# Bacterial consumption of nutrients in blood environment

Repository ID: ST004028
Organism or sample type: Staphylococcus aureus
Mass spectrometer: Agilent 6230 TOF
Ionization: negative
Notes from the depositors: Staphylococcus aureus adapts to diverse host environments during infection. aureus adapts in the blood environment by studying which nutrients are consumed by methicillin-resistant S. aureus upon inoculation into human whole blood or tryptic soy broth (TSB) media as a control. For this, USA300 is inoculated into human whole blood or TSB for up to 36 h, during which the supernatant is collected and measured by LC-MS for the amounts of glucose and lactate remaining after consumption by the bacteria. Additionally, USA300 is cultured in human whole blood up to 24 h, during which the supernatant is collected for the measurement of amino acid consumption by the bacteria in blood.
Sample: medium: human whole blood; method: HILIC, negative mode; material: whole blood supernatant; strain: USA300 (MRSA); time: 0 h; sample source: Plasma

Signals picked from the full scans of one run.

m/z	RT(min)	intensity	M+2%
507.272	0.76	8.7e3	-
837.037	0.76	8.6e3	-
425.008	0.76	8.3e3	-
802.128	0.76	8.3e3	-
275.017	0.76	8.2e3	-
832.080	0.76	8.0e3	-
548.188	0.76	7.4e3	-
401.200	0.76	6.7e3	-
647.972	0.76	6.6e3	-
268.885	0.76	6.5e3	-
563.192	0.76	6.5e3	-
841.994	0.76	6.4e3	-
455.245	0.78	3.6e4	-
231.008	0.78	3.0e4	-
371.185	0.78	2.4e4	-
440.016	0.78	2.3e4	-
462.089	0.78	2.1e4	34
246.004	0.78	2.0e4	-
491.277	0.78	1.7e4	-
394.045	0.78	1.6e4	-
345.970	0.78	1.5e4	-
479.281	0.78	1.4e4	-
260.022	0.78	1.2e4	-
481.990	0.78	1.1e4	-
413.200	0.78	1.1e4	-
301.765	0.78	1.1e4	-
276.002	0.78	8.9e3	-
469.227	0.78	8.6e3	-
385.181	0.78	7.5e3	-
535.301	0.78	6.9e3	-
314.722	0.78	6.9e3	-
481.291	0.78	6.9e3	-
420.074	0.78	6.3e3	-
498.927	0.80	3.1e4	-
445.894	0.80	1.8e4	33
443.896	0.80	1.6e4	-
418.032	0.80	1.1e4	-
205.988	0.80	9.5e3	-
378.919	0.80	9.5e3	-
194.910	0.80	9.4e3	-
